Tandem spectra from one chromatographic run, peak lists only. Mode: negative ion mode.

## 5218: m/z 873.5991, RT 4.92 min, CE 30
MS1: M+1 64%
465.3114,100
466.3170,6

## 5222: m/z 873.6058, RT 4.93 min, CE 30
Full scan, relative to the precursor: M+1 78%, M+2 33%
465.3151,100
466.3178,6

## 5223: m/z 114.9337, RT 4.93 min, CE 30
114.9338,100
99.9257,5
97.9311,2

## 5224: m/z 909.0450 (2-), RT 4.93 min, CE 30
296.6160,100
501.3224,29
500.3043,23
297.1180,20
499.3020,18
295.6089,6

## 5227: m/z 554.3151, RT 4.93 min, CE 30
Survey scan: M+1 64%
554.3141,100
124.0072,7

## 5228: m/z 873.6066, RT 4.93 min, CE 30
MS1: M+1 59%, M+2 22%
465.3155,100
466.3182,60

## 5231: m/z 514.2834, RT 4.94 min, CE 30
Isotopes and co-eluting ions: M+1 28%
514.2824,100
513.2861,2
514.4835,1
514.0796,1
514.4431,1

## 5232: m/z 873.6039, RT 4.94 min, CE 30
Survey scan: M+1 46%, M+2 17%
465.3111,100
466.3171,6

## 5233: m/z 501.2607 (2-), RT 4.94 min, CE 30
296.6161,100
297.1176,30
297.6160,12

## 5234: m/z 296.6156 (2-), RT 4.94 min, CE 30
296.6159,100
96.9599,3
496.2725,3
497.2755,1

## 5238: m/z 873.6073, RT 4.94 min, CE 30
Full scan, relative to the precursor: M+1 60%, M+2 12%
465.3135,100
466.3163,64

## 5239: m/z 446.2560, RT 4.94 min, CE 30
408.2827,100
407.2794,15
410.2817,7
58.9989,5
199.2378,4

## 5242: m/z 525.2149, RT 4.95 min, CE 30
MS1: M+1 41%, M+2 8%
116.9283,100
117.9284,33
152.9956,27
490.2008,10
438.2685,9
96.9599,9
78.9590,5
439.2711,4

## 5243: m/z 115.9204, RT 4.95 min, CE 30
115.9204,100
99.9256,5

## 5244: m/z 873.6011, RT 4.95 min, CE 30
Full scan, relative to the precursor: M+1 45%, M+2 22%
465.3096,100
466.3136,6

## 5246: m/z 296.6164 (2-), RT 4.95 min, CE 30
296.6159,100
96.9599,3
496.2729,3
497.2787,1

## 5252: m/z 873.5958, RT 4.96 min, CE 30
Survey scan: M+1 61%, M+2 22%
465.3076,100
466.3111,7

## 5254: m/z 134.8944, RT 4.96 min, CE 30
134.8943,100
134.8656,5
134.9217,1

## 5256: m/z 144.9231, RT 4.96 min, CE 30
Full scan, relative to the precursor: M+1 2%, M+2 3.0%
100.9334,100

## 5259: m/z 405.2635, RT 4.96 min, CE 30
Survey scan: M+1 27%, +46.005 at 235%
405.2631,100
361.2743,1

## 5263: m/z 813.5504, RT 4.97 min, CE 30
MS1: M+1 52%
407.2787,100
405.2633,60
408.2825,7

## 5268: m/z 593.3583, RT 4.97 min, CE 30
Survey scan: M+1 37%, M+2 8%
514.2831,100
593.3594,36
203.0822,20
515.2866,16
66.0415,10
465.3037,10
297.1175,7
204.0856,7
464.3005,6

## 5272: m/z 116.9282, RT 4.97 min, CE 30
116.9283,100
99.9255,1
73.0294,1

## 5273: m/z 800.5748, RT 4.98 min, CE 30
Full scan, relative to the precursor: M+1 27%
407.2786,100
408.2821,62

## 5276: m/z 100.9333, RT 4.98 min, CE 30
100.9333,100
73.0294,1

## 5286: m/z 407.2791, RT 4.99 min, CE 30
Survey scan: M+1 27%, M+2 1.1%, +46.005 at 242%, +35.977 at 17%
407.2782,100
407.4195,1
407.1359,1
407.3914,1

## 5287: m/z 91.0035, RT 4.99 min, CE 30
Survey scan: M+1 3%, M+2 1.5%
44.9981,100

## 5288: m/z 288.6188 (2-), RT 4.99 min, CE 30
288.6185,100
480.2766,3
96.9599,3
481.2822,1

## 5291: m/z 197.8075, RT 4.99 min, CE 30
197.8075,100
162.8387,61
160.8418,23

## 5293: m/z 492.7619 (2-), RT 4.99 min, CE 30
296.6161,100
288.6188,27
297.1178,26
289.1198,8
152.9960,4

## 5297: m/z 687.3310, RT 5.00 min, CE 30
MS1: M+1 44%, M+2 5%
687.3293,100
76.3716,4
511.2737,3
116.9287,1

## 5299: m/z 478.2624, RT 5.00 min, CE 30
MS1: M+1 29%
478.2597,100
152.9951,1
96.9598,1
171.0058,1
78.9588,1

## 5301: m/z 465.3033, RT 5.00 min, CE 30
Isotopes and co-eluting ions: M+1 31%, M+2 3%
465.3028,100
96.9599,8

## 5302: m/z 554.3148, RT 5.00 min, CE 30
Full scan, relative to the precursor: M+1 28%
554.3182,100
124.0072,7
180.0666,3
463.1981,2
164.0714,1
509.2033,1
447.2159,1
510.3630,1
494.3568,1
518.3430,1

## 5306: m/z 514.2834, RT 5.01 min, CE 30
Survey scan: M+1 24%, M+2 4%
514.2826,100
513.2886,3
514.0799,1
514.4832,1

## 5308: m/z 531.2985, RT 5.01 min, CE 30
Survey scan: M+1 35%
531.2988,100
485.2877,4
59.0343,4
116.9285,2
96.9602,1

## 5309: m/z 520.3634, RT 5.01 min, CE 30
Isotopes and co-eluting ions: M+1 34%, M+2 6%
520.3621,100
130.0870,6

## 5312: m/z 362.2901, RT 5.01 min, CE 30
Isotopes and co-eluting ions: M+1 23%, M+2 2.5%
202.9273,100
158.9388,72
80.9652,58
270.8644,58
157.1605,51
302.3638,48

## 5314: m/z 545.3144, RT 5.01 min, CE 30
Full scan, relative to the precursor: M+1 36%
545.3140,100
499.1758,1
116.9286,1
154.0145,1
100.9335,1

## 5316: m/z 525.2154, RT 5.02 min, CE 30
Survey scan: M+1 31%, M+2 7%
152.9954,100
437.2663,33
116.9283,22
438.2697,19
78.9589,13
96.9599,6
153.9990,5
171.0063,4

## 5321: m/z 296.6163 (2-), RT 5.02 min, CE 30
296.6160,100
496.2732,3
96.9599,3
497.2782,1

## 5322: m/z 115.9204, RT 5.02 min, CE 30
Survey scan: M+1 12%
115.9204,100
99.9256,6

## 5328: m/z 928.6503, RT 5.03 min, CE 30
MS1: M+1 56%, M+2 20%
520.3626,100
521.3663,7

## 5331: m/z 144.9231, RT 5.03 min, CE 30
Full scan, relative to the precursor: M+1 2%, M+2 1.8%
100.9334,100

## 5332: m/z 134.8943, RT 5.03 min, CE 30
134.8943,100
134.8676,2
134.9218,1

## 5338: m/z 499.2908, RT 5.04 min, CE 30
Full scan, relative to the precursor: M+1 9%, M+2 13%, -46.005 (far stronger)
499.2972,100
437.3046,1
116.9281,1
437.2751,1

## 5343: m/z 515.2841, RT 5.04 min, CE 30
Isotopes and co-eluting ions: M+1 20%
515.2912,100
469.2939,1
471.3111,1
479.3352,1

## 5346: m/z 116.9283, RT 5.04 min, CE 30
116.9283,100
99.9256,2
73.0295,1

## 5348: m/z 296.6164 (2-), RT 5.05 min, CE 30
298.1169,100
296.6162,61
96.9599,32
497.2758,28
496.2738,10
498.2752,9

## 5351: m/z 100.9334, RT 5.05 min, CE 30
100.9333,100
73.0293,1

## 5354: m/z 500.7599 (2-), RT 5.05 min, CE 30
296.6162,100
297.1179,26

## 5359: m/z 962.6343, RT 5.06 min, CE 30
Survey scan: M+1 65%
554.3465,100
555.3500,7

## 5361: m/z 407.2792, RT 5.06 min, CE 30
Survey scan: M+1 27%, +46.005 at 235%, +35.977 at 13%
407.2781,100
145.0978,1

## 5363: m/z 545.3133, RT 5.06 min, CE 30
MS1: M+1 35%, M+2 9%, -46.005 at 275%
545.3140,100
499.3080,2
499.1761,1

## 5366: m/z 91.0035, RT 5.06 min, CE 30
44.9981,100

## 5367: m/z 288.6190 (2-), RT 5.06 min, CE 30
288.6186,100
96.9599,3
480.2782,2
481.2798,1

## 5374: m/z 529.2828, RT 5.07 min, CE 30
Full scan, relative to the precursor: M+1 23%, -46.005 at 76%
529.2816,100
483.3109,2
116.9280,1
96.9601,1

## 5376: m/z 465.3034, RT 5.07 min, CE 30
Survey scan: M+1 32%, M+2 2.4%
465.3027,100
96.9599,7

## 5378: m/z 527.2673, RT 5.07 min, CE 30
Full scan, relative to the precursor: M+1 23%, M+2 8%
527.2659,100
96.9600,2
116.9282,2
152.9964,1
117.9283,1
491.2004,1
118.9266,1
439.2713,1
78.9859,1

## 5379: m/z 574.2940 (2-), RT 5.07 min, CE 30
296.6161,100
297.1178,22

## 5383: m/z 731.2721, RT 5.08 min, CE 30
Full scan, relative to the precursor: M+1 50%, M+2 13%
274.9493,100
731.2695,73
116.9283,62
256.9389,45
154.9438,33
212.9495,16
142.9440,16
713.2587,14
100.9335,14
275.9508,12
194.9386,10
257.9430,9
230.9596,9
170.9383,8

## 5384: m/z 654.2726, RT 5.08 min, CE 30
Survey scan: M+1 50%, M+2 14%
620.2549,100
638.2657,86
100.9334,39
576.2650,30
619.2538,29
514.2137,29
637.2648,20
594.2761,19
101.9334,17
513.2123,15
575.2645,13
610.2689,12
116.9281,12
72.9212,12

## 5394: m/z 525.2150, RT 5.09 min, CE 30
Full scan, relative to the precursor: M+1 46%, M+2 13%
152.9954,100
116.9282,33
437.2662,30
438.2698,17
78.9589,12
153.9989,5
171.0058,4

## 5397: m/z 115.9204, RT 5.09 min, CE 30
115.9204,100
99.9256,7

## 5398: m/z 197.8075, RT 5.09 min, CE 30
197.8075,100
162.8387,64
160.8417,24

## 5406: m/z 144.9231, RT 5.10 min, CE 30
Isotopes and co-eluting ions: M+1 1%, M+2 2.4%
100.9334,100

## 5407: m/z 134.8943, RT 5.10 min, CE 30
134.8943,100
134.8661,2
134.9216,1

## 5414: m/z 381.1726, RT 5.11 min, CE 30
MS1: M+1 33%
313.2377,100
381.1727,89
116.9283,39
337.1834,15
100.9334,11
84.9387,8
363.1627,5
99.9258,5
319.1730,5

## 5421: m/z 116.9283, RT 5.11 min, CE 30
116.9283,100
99.9257,1

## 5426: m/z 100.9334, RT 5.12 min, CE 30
100.9334,100
99.9257,1
101.0241,1

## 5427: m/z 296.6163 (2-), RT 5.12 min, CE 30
296.6160,100
96.9600,3
496.2736,3
497.2780,1

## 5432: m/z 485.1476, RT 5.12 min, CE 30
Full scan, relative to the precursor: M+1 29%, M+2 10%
116.9283,100
184.9544,15
154.9439,12
198.9337,12
126.9491,11
100.9334,11
170.9387,11
485.1463,11
423.1471,7
256.9391,7
319.1365,6
194.9386,5
398.0657,4
467.1375,4

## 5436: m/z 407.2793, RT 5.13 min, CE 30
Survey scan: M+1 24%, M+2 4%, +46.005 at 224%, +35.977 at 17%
407.2783,100
407.4196,1
407.1362,1
407.3914,1

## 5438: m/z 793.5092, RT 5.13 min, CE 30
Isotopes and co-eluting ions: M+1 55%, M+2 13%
385.2216,100
386.2256,5
113.0241,4

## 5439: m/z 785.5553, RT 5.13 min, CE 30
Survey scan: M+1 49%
471.3105,100
313.2376,48
472.3135,8

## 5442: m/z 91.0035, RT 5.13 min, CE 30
44.9981,100

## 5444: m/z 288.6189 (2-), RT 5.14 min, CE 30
288.6187,100
96.9600,3
480.2786,2
481.2797,1

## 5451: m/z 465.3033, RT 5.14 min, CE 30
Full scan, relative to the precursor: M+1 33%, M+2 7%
465.3040,100
96.9599,7

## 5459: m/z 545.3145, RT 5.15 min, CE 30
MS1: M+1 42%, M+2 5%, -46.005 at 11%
545.3142,100
510.0872,6
499.1747,2
466.2955,1
98.9389,1
152.9961,1
198.8669,1
116.9289,1

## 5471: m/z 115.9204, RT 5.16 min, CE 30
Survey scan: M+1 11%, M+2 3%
115.9204,100
99.9256,5

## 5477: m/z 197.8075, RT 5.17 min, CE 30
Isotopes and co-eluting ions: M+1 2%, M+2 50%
197.8076,100
162.8388,62
160.8419,25

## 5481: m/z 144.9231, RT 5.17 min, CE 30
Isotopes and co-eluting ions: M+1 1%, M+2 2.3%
100.9333,100

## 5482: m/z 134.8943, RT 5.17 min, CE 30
134.8943,100
134.8662,2
134.9217,1

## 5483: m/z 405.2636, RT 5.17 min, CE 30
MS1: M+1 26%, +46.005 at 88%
405.2630,100
361.2727,1

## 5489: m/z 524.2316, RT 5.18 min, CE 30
152.9954,100
437.2661,49
524.2283,46
78.9589,12

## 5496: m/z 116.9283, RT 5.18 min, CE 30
116.9283,100
99.9257,2
73.0294,1

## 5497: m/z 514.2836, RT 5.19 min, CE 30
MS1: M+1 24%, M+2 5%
514.2831,100
513.2863,3
514.4844,1
514.0804,1

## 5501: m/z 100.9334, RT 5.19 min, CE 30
100.9334,100
73.0293,1

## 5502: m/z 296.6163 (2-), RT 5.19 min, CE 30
296.6159,100
496.2725,3
96.9599,3
497.2764,1

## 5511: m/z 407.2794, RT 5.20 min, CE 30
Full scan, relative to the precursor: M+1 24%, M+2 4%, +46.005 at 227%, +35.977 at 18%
407.2782,100
407.4199,1
407.1364,1
407.3917,1
407.1689,1

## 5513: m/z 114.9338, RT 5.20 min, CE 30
114.9338,100
99.9256,3
97.9313,2

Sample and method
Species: Mus musculus
MS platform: Thermo Orbitrap Exploris 120
Preparation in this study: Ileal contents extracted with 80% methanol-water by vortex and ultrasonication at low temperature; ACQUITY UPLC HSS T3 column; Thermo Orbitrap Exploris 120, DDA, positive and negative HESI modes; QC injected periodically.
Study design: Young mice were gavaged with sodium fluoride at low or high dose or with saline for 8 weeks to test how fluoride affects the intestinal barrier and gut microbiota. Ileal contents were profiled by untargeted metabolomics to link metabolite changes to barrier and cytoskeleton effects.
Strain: C57BL/6J
Extract: 80% methanol-water
Treatment: sodium fluoride (gavage)
Time: 8 weeks
Material: ileal contents
Dose: 24 mg/kg
Project: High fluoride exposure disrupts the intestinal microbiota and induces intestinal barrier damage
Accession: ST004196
